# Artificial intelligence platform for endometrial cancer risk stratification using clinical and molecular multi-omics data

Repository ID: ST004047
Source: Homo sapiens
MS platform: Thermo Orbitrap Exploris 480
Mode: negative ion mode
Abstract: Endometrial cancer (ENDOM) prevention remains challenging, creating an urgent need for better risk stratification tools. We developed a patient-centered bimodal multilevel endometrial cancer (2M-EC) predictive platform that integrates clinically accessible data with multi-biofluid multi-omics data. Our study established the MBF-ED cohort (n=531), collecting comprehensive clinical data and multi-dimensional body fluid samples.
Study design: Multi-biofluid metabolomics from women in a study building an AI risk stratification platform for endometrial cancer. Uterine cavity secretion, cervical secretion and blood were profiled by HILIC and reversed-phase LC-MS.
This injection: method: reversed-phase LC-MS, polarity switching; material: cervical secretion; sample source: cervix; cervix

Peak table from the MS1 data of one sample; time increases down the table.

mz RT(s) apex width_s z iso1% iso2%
534.356 542 9.5e5 4 - - -
254.249 542 9.5e5 3 - - -
608.393 542 8.1e5 5 - - -
741.527 542 4.4e5 11 - - -
439.343 542 3.4e5 5 - - -
225.222 543 2.4e6 4 - - -
570.172 543 1.3e6 9 - - -
411.359 543 6.5e5 4 - - -
259.243 544 2.1e6 3 - - -
1060.795 544 1.7e6 3 1 90 -
450.299 544 1.3e6 4 - - -
333.229 544 2.0e6 3 - - -
299.259 544 1.9e6 3 - - -
207.878 544 1.3e6 12 - - -
385.236 544 1.2e6 3 - - -
194.883 544 1.0e6 9 - - -
535.400 544 7.8e5 17 - - -
371.221 544 6.4e5 3 - - -
111.009 544 5.7e5 8 - - -
131.071 544 5.3e5 24 - - -
323.190 545 2.3e6 5 - - -
504.274 545 1.5e6 3 - - -
437.327 545 1.2e6 6 - - -
443.317 545 1.2e6 8 - - -
205.878 545 9.4e5 7 - - -
348.221 545 9.2e5 3 - - -
203.878 545 9.2e5 5 - - -
1010.778 545 8.5e5 12 - - -
365.246 545 7.8e5 3 - - -
411.242 545 7.7e5 4 - - -
277.144 545 5.6e5 11 - - -
832.514 545 5.5e5 13 - - -
794.571 545 5.3e5 5 - - -
83.171 545 3.6e5 13 - - -
343.995 546 2.5e6 36 - - -
80.280 546 2.0e6 6 - - -
790.539 546 1.8e6 7 - - -
465.358 546 1.4e6 7 - - -
178.888 546 9.7e5 15 - - -
172.890 546 9.7e5 6 - - -
